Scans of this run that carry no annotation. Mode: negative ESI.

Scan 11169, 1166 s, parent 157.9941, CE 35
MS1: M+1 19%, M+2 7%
59.0135 = 100
60.0169 = 27
79.8943 = 2
85.9255 = 2

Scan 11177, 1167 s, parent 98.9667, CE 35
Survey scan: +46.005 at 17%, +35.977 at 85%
51.2878 = 28
59.0133 = 40
60.9926 = 100
76.3372 = 26
84.6602 = 32

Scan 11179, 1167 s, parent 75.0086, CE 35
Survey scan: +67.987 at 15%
51.0098 = 42
56.1245 = 33
66.5394 = 35
69.8043 = 37
72.9305 = 35
75.0083 = 100

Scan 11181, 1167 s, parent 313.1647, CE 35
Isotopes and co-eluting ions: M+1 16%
85.9174 = 11
92.9977 = 11
174.0616 = 11
185.0076 = 55
185.0167 = 12
253.2171 = 49
313.1649 = 100

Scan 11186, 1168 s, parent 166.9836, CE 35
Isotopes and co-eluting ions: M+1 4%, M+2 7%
60.0311 = 15
120.9415 = 66
138.9520 = 65
148.9727 = 100
166.9836 = 80

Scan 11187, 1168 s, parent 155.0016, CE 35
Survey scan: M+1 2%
59.0135 = 100
76.9697 = 2

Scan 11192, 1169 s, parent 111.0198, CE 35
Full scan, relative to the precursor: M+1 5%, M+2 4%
65.4856 = 31
65.6976 = 30
69.8150 = 31
95.4713 = 37
111.0193 = 100

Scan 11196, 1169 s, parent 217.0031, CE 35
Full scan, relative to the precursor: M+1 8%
50.0394 = 12
54.6875 = 12
57.5558 = 14
58.0709 = 12
59.0136 = 100
60.7605 = 13
61.2037 = 11
61.7008 = 14
78.3145 = 12
128.6706 = 14
204.4098 = 15

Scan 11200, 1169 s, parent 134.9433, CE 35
59.0134 = 100
92.0250 = 52
99.9254 = 95
115.8380 = 50

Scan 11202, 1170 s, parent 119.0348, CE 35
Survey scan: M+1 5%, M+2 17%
59.0136 = 100

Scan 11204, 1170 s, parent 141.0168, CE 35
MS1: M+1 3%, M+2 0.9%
59.0135 = 100

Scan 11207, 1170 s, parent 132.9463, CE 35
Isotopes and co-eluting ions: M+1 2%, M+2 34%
55.6876 = 17
59.0135 = 100
66.5522 = 15
70.0343 = 17
77.1633 = 16
99.2237 = 15

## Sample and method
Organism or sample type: Vibrio cholerae
MS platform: Thermo Fusion Orbitrap
Method: hilic neg
Material: bacterial cells
Strain: N16961 background
Sample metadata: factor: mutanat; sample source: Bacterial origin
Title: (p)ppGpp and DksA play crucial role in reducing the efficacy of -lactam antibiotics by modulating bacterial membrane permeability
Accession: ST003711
